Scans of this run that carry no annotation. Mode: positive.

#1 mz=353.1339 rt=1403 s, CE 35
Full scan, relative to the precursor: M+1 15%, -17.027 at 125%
strong (>30%): 336.0579

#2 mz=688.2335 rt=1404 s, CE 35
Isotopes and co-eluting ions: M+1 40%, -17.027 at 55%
strong (>30%): 300.2758 440.3261 525.9627 584.1921 590.2436 626.5072 670.3707
medium (5-30%): 307.1928 336.1999 443.4484 447.1886 449.0665 466.1134 491.5850 495.1909 497.8265 526.7844 562.2399 572.3486 653.5991 659.8638 671.1380

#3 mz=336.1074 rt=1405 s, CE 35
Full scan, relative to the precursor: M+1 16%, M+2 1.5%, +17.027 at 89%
strong (>30%): 160.0901
weak (<5%): 132.1533

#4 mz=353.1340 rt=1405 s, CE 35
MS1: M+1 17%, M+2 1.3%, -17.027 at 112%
strong (>30%): 336.1049

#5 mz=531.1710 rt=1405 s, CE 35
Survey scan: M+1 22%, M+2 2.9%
strong (>30%): 207.0596 350.9659 368.9655
medium (5-30%): 175.1112
weak (<5%): 225.0997

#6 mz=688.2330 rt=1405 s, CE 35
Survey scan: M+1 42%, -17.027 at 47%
strong (>30%): 353.0605 397.1384 401.2969 405.4260 422.3024 461.5308 504.5837 509.8719 559.2112 582.1535 590.6772 670.3812 680.0018
medium (5-30%): 335.8524 364.3756 476.1470 494.5608 525.4738 568.9098 624.0858 644.5679 683.0309

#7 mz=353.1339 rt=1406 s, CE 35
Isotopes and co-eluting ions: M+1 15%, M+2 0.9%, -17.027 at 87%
strong (>30%): 336.0302
weak (<5%): 129.1981

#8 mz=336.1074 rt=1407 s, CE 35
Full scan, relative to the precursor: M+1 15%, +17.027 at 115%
strong (>30%): 160.0374

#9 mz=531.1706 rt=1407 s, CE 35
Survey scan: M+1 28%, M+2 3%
strong (>30%): 207.2015 350.9789 368.9971
medium (5-30%): 175.1288
weak (<5%): 225.1733

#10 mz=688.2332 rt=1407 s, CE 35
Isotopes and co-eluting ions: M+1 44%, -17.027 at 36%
strong (>30%): 422.1972 670.0887
medium (5-30%): 247.1283 352.8550 443.1653 493.2430 500.3566 508.0388 523.1850 525.6025 567.2657 575.3568 583.4370 589.2745 590.4483 603.5464 604.3776 607.3130 609.2900 616.2567 652.2659 671.2770

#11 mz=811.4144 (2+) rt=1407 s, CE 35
strong (>30%): 680.4965 736.6819 737.4947
medium (5-30%): 666.1561 679.7842 722.8240 723.5661 788.5855 793.6072 1066.5466 1164.4946 1165.5394 1222.6244
weak (<5%): 667.0451 681.6281 728.1385 787.7900 794.6313 802.4733 1065.4834 1166.5118 1221.6698

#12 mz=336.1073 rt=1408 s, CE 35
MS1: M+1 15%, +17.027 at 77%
strong (>30%): 160.0548
weak (<5%): 132.1319

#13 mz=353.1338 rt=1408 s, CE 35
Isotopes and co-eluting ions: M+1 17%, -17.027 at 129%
strong (>30%): 336.0291

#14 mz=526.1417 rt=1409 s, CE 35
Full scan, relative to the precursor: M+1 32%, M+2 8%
strong (>30%): 367.0562
medium (5-30%): 221.0321
weak (<5%): 237.9237 396.9402

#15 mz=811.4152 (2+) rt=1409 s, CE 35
strong (>30%): 680.4929 736.4688 737.0795
medium (5-30%): 666.1672 679.7863 722.7544 723.5499 727.9692 737.9205 787.8613 788.6313 793.1988 794.0645 801.8881 1065.5381 1066.5637 1164.5640 1165.5635 1166.6528 1221.6066 1222.6018
weak (<5%): 994.4094

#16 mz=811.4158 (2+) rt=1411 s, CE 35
strong (>30%): 680.1631 736.6488
medium (5-30%): 666.4954 680.9068 722.7172 737.4889 788.1677 789.1387 793.5367 801.7051 1065.4194 1066.4231 1164.4850 1165.5389 1221.5814 1222.5532
weak (<5%): 308.2670 665.8011 723.4522 727.7730 736.0485 1166.6521

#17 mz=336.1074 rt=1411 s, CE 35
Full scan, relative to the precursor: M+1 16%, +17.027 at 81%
strong (>30%): 160.0715

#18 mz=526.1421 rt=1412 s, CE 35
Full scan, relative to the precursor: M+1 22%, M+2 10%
strong (>30%): 367.1204
medium (5-30%): 221.0222
weak (<5%): 238.0135

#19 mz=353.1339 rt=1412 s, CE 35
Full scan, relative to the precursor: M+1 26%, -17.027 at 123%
strong (>30%): 308.1238 335.2006 336.1983
medium (5-30%): 289.2090 293.1467 295.0766 307.1259 311.7521 334.2585 336.9542 338.2121
weak (<5%): 146.0647 147.1689 161.2057 237.2029 270.8479 273.2667 275.0563 276.1348 297.3336 302.8391 326.9477

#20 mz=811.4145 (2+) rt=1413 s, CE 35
strong (>30%): 680.0693 736.5914
medium (5-30%): 666.1818 680.9850 722.3613 723.0018 737.4047 787.7139 788.4772 793.0132 794.1008 801.7465 1066.5000 1164.5405 1165.5912 1221.6177 1222.5437
weak (<5%): 727.6432 738.1147 994.5112 1065.4397 1166.6034

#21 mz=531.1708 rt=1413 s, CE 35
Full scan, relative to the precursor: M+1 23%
strong (>30%): 207.0688 351.0093 369.0325
medium (5-30%): 175.0934
weak (<5%): 225.1917

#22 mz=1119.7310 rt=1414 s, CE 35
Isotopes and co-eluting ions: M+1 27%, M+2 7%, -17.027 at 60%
strong (>30%): 682.2856 957.3842
medium (5-30%): 399.2483 588.1299 610.4410 650.4081 730.3038 858.3823 875.1588 990.5667 1048.6595 1061.5486
weak (<5%): 1073.9963

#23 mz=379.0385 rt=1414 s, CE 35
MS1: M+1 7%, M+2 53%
strong (>30%): 309.9537 310.9278

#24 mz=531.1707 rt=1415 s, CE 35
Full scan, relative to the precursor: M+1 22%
strong (>30%): 207.0642 351.2371 369.1283
medium (5-30%): 175.1020
weak (<5%): 225.1218 291.0453

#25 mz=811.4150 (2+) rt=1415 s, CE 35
strong (>30%): 680.1517 736.6122
medium (5-30%): 666.1535 680.9557 722.6656 737.3683 788.2314 793.3154 1065.4998 1066.4407 1164.5498 1165.5656 1221.4559
weak (<5%): 308.1739 727.9467 738.0049 788.9722 794.2247 801.7046 994.4173 1166.5664 1222.4907

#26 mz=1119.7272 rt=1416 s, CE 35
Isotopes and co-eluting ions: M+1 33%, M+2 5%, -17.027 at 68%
strong (>30%): 809.8204 896.4276 957.6339 962.8861 1091.6576
medium (5-30%): 964.0327 968.1615

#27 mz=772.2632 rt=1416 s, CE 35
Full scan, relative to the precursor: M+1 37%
strong (>30%): 369.0170 530.9895
medium (5-30%): 351.0187
weak (<5%): 292.3246 529.2437 609.4323 674.7360 736.1209 753.4474

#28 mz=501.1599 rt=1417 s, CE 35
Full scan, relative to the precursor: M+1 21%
strong (>30%): 177.0934 339.0309
medium (5-30%): 321.0385
weak (<5%): 145.0702 195.1689

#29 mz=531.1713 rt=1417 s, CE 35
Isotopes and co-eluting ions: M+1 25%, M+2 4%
strong (>30%): 207.0248 351.0739 368.9546
medium (5-30%): 175.0759
weak (<5%): 225.1129 291.0452

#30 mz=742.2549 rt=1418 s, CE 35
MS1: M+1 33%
strong (>30%): 501.0623 655.6896
medium (5-30%): 321.0390 336.2782 339.0329 340.3307 369.2190 408.2929 447.9974 579.4473 580.4766 606.3655 607.4527 625.1205 643.5895 683.8452 693.4108 697.3306 723.5739 724.4713
weak (<5%): 530.1946 644.3575

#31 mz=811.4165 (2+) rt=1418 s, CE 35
strong (>30%): 680.1636 736.3015 737.0374
medium (5-30%): 666.1625 681.0720 722.6589 723.5765 727.8345 788.2661 789.0132 793.2238 802.0157 994.4435 1065.4775 1066.5214 1164.5195 1165.5979 1221.6031 1222.6002
weak (<5%): 308.2770 793.8569 1166.5640

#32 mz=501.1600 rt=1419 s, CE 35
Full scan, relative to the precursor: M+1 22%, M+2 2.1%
strong (>30%): 177.1573 339.0863
medium (5-30%): 145.0339 321.1292

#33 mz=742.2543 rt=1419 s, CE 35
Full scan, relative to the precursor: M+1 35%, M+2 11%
strong (>30%): 501.0388 580.4016 692.6290
medium (5-30%): 321.1373 339.1387 439.3438 442.1545 482.5381 577.0818 578.1747 579.5026 595.0126 607.4678 612.3204 630.3230 644.5734 655.2164 665.6749 683.8160 693.4566 701.6028 722.3382

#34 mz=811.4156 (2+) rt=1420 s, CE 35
strong (>30%): 680.1429 736.6347
medium (5-30%): 666.1894 680.9965 722.3832 723.0859 737.4513 788.2543 793.1165 794.0261 802.0679 1065.4733 1164.4888 1165.5564 1166.5911 1221.6387 1222.6465
weak (<5%): 308.2545 728.5015 789.0396 994.4004 1066.4429

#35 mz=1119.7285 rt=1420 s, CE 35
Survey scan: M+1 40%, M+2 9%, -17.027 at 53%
strong (>30%): 512.5612 749.9397 889.2771 920.7175 921.5717 1054.9889 1075.4447 1102.6339
medium (5-30%): 388.3033 843.4908 957.5236 1071.7067

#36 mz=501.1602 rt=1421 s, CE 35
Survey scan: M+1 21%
strong (>30%): 177.0857 339.0433
medium (5-30%): 145.0958 321.1082

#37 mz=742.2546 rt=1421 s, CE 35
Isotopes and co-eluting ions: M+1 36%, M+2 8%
strong (>30%): 501.0963 683.8410 693.3837
medium (5-30%): 335.2091 338.8935 449.3952 552.2719 577.1872 579.4892 590.6075 606.3950 607.3367 626.4123 628.4138 644.7975 646.4598 655.6797 667.6513 714.3098 723.5839 724.4090 732.9236

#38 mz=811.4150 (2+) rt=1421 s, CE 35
strong (>30%): 680.0569 736.6590
medium (5-30%): 666.1638 681.0334 722.6686 737.5148 788.1809 794.0355 801.7873 1065.5007 1066.5159 1164.4744 1165.6051 1221.5657 1222.5792
weak (<5%): 666.9711 727.7640 728.5174 789.1645 793.3088 994.3821 1166.6750

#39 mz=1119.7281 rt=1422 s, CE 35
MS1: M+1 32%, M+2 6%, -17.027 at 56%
strong (>30%): 775.9051 787.5839 810.4730 956.3320 1055.2939 1086.7826 1101.3477

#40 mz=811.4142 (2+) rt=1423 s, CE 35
strong (>30%): 680.2371 736.7140
medium (5-30%): 666.2384 681.0168 722.8298 728.1233 737.4636 788.3887 793.2048 794.0742 802.2031 995.4819 1066.5851 1164.5034 1165.6008 1166.6626 1222.5632
weak (<5%): 667.0385 723.5182 994.4874 1067.4978 1221.6871

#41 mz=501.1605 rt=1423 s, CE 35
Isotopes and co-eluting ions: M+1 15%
strong (>30%): 177.0732 339.0195
medium (5-30%): 145.1043 321.1244

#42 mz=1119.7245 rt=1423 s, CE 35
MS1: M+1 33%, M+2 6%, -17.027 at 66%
strong (>30%): 622.9895 808.6116 817.0486 907.3115 955.7816 984.7926 1026.3850 1075.4329 1101.0076
medium (5-30%): 916.5521 1009.5990 1091.8757 1102.8005

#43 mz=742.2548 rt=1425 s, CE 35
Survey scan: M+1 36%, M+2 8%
strong (>30%): 607.2864 655.1084 693.1240
medium (5-30%): 292.9069 458.2390 500.7102 544.2994 570.7299 572.3127 601.4382 606.4748 608.3474 612.2215 614.4425 625.1643 628.5982 629.6149 655.7225 677.0612 680.0950 706.3201 723.2042

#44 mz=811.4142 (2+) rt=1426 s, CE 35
strong (>30%): 680.1374 736.6279
medium (5-30%): 665.8234 666.5714 681.1188 722.7896 727.9792 737.4692 787.8304 788.5365 793.5059 802.2617 1065.4254 1066.6097 1164.4465 1165.5718 1221.5122 1222.6100
weak (<5%): 723.6437 794.5748 994.3898 1166.5925

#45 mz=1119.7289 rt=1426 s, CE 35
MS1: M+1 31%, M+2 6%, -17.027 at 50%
strong (>30%): 1087.6884 1097.4612 1101.1224
medium (5-30%): 367.1022 427.1660 485.4939 699.1871 725.3715 735.3153 1045.4348 1055.5088 1102.2081

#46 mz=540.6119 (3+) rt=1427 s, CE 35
strong (>30%): 440.0391 626.2921 736.4341
medium (5-30%): 334.7651 339.1487 341.3930 351.3593 355.2415 376.1976 378.4060 379.4161 396.3761 425.3490 466.3295 476.2949 481.2776 494.0995 497.3917 522.2687 719.1620 808.4257 870.3742

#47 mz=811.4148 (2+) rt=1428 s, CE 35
strong (>30%): 680.4825 736.6679
medium (5-30%): 666.1251 679.8186 722.6948 737.5180 788.1323 789.0151 801.8492 1065.5171 1066.5504 1164.4985 1165.5215
weak (<5%): 667.0714 681.4175 727.9610 793.1574 793.8732 994.4665 1166.5110 1221.4712 1222.6205

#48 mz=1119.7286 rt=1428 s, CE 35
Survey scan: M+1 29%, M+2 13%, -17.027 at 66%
strong (>30%): 957.2930 1099.4153 1101.5834
medium (5-30%): 338.9602 391.2683 537.4711 617.6118 677.9078 691.0515 1075.2814

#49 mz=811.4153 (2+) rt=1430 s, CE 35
strong (>30%): 680.0944 736.3456 737.0338
medium (5-30%): 666.0969 680.9671 722.6719 787.8694 788.6091 793.1060 793.9667 801.7498 1065.5010 1066.6133 1164.5502 1165.5524 1221.5503 1222.5396
weak (<5%): 667.0491 723.4423 727.6482 728.3676 1166.5817

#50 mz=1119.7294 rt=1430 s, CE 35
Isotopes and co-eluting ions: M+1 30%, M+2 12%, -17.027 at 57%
strong (>30%): 657.4540 785.7996 810.4741 957.1562 971.2141 1004.5232 1026.6360 1087.0046 1091.3849 1092.5735
medium (5-30%): 500.9714 649.3658 855.4426 878.2146 893.3881 956.3470 1060.2771

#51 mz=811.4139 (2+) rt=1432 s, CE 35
strong (>30%): 680.4903 736.6151
medium (5-30%): 666.1194 679.7832 722.6307 737.4498 788.1286 793.4523 1065.4359 1164.5425 1165.6649 1221.5536 1222.6260
weak (<5%): 681.3364 723.4976 727.6073 728.2990 788.9318 801.6791 994.4387 1066.5258 1166.7003

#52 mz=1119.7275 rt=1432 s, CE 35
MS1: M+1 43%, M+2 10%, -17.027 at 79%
strong (>30%): 827.3402 917.1394 972.1036 986.7051 1054.3522 1063.7556 1071.2405 1087.1781 1101.5159

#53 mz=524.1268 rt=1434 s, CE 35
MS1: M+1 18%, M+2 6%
strong (>30%): 395.0869
medium (5-30%): 209.0433 217.1245 231.1951 306.1064 449.1202
weak (<5%): 177.0595 249.0361

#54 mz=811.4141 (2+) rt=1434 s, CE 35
strong (>30%): 736.6222
medium (5-30%): 666.0508 679.8272 680.5292 723.0615 737.5809 788.1461 793.5369 1065.4949 1066.4672 1164.5616 1165.5977 1221.5673 1222.5646
weak (<5%): 722.3154 727.8489 789.0601 792.6868 801.4778 802.1279 994.4756 1166.6111

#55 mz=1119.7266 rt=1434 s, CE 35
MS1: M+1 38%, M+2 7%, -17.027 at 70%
strong (>30%): 1095.0116
medium (5-30%): 501.7328 548.0297 896.4379 939.2233 1068.2894 1101.5168

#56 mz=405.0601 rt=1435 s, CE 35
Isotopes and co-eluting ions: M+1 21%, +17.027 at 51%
strong (>30%): 309.8688 324.8079 387.2005 396.3564
medium (5-30%): 130.0327 143.1409 162.0780 239.1397 290.0735 295.3323 299.0618 307.1042 313.2934 333.2752 340.0782 340.8948 365.2269 391.9313
weak (<5%): 195.1969 274.1017 370.1638 389.2106

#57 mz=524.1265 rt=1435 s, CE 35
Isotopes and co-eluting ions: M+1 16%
strong (>30%): 395.0204
medium (5-30%): 208.9984 217.2111 231.0326 306.1954 449.1673
weak (<5%): 177.1575 187.1420

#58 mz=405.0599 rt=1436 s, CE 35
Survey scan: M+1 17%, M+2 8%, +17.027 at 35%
strong (>30%): 162.0914 285.0336 324.8435 345.3097 351.0641
medium (5-30%): 130.0298 216.1457 245.1115 279.1448 293.0179 322.3208 323.2081 329.8565 336.9070 340.9634 348.2814 359.0082 360.8467 368.4087 369.1426 372.9214 386.8199

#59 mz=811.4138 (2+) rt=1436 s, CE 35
strong (>30%): 680.1400 736.6233
medium (5-30%): 665.7796 666.5319 680.9695 722.6868 737.4625 788.1204 793.1374 1065.4292 1066.4550 1164.4797 1165.5833 1221.6301
weak (<5%): 308.3037 728.4473 788.8889 793.9339 802.1656 994.4759 1166.5437 1222.6627

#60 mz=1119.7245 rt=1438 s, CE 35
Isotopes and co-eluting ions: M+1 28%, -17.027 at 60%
strong (>30%): 540.0899 651.7620 891.2177 904.9463 957.2356 1008.5361 1055.4402 1077.9974 1086.9458
medium (5-30%): 668.8124

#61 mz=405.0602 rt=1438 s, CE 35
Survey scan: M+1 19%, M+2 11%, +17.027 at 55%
strong (>30%): 130.1105 196.1075 324.8085 387.0732
medium (5-30%): 155.1432 162.0691 172.1720 211.0615 317.0189 358.2885 361.7682 362.3710 363.8893 366.8891 375.9277 386.2549 391.2450 396.1501
weak (<5%): 193.1818 202.9057 373.4153 388.3419

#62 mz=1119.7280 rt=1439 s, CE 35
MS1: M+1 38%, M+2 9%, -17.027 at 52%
strong (>30%): 810.3295 888.4459 1002.0474 1045.0789 1055.5742 1069.5792 1075.7842 1098.9309 1101.6204
medium (5-30%): 1010.6155

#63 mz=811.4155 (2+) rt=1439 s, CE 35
strong (>30%): 680.1103 736.5899
medium (5-30%): 666.0981 681.0003 722.4377 723.0869 728.1017 737.4491 788.1763 793.1635 801.7228 1065.4927 1164.5302 1165.6134 1221.5533 1222.6084
weak (<5%): 666.9213 788.8764 793.9996 994.4986 1066.4583 1166.5848

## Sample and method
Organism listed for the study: Brassica oleracea var. capitata
Mass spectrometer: LTQ-FT (Thermo Fisher Scientific)
Sample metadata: cultivar: K7-705; organism: Brassica oleracea var. capitata; tissue: leaf
Title: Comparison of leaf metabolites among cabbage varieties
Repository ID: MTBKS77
